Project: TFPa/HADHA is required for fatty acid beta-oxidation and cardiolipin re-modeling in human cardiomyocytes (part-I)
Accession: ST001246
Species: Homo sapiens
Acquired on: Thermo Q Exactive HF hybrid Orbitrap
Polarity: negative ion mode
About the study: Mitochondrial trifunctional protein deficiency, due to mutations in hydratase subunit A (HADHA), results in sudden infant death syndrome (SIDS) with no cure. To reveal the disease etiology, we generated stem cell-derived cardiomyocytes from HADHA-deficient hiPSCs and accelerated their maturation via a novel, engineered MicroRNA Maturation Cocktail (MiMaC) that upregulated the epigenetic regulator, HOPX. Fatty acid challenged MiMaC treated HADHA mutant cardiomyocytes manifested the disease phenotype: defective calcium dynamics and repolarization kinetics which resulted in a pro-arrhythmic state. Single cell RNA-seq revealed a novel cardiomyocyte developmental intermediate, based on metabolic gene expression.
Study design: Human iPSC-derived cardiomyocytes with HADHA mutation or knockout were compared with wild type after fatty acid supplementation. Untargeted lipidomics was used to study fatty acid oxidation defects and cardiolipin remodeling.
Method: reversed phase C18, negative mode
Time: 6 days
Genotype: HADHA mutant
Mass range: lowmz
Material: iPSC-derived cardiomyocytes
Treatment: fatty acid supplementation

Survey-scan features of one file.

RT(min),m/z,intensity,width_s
8.36,481.331,1.8e5,10
8.36,243.953,1.4e5,8
8.36,469.266,1.2e5,3
8.36,212.131,8.2e5,31
8.36,212.059,3.8e5,28
8.36,203.023,1.3e5,7
8.37,698.472,1.5e5,5
8.39,749.496,2.1e5,4
8.39,262.976,1.3e5,10
8.39,143.990,1.3e5,7
8.39,144.019,1.1e5,6
8.39,115.919,9.3e5,2
8.39,122.035,2.1e5,3
8.39,220.020,1.9e5,15
8.39,194.988,1.1e5,10
8.40,698.974,1.8e5,4
8.40,209.004,1.5e5,14
8.41,174.955,1.2e5,9
8.42,134.893,4.2e5,3
8.42,212.056,2.1e5,4
8.42,212.097,1.6e5,12
8.42,245.068,1.2e5,2
8.42,143.070,1.2e5,7
8.42,263.950,1.2e5,7
8.43,711.480,8.2e5,5
8.43,212.016,7.4e5,8
8.43,736.990,3.5e5,4
8.43,115.029,1.2e5,4
8.44,136.891,3.1e5,4
8.44,135.894,1.2e5,3
8.45,137.035,1.1e5,3
8.45,139.006,7.2e5,34
8.45,211.229,1.9e5,3
8.46,711.982,5.8e5,6
8.47,208.351,1.5e5,8
8.48,620.465,1.9e5,8
8.48,255.073,1.5e5,11
8.48,933.728,1.3e5,4
8.48,239.095,1.2e5,11
8.48,821.644,1.2e5,2
8.49,507.374,3.0e5,12
8.49,777.594,2.3e5,8
8.49,369.159,1.7e5,7
8.49,763.578,1.5e5,10
8.50,212.133,7.1e5,4
8.50,605.447,2.5e5,10
8.50,493.361,2.3e5,15
8.50,577.415,1.9e5,8
8.50,269.212,1.3e5,4
8.51,464.331,6.7e5,16
8.51,819.641,4.1e5,9
8.51,298.130,3.7e5,11
8.51,805.625,3.1e5,10
8.51,359.153,2.5e5,11
8.51,155.070,1.9e5,11
8.51,294.179,1.6e5,8
8.51,363.257,1.2e5,2
8.51,151.039,1.1e5,7
8.52,450.315,4.8e5,15
8.53,212.015,6.9e5,4
8.53,778.596,1.6e5,5
8.53,339.233,1.6e5,14
8.53,256.083,1.4e5,9
8.53,465.327,1.4e5,11
8.53,341.128,1.2e5,4
8.53,473.283,2.2e5,11
8.53,891.680,1.4e5,4
8.53,494.360,1.1e5,2
8.54,451.310,1.2e5,6
8.55,114.935,1.8e5,4
8.55,130.040,3.9e5,295
8.55,211.229,1.9e5,4
8.58,136.051,1.2e5,3
8.58,115.075,1.7e5,32
8.58,128.034,1.1e5,7
8.59,115.919,9.1e5,8
8.59,121.040,2.0e5,32
8.59,116.933,1.3e5,12
8.60,212.018,8.1e5,28
8.60,737.496,7.7e5,6
8.60,212.097,1.5e5,8
8.60,158.938,1.5e5,6
8.60,263.950,1.4e5,6
8.60,133.040,1.2e5,5
8.62,212.056,2.5e5,7
8.63,114.935,2.3e5,11
8.63,122.035,1.9e5,7
8.63,142.040,1.8e5,62
8.64,507.515,6.3e5,4
8.64,157.122,3.7e5,33
8.64,239.059,3.4e5,3
8.64,313.079,1.9e5,4
8.64,165.040,1.9e5,3
8.64,143.990,1.6e5,11
8.64,739.001,1.3e5,6
8.64,101.933,5.7e5,7
8.64,107.024,1.8e5,99
8.64,508.350,1.4e5,12
8.64,795.596,1.4e5,4
8.65,112.984,7.7e5,9
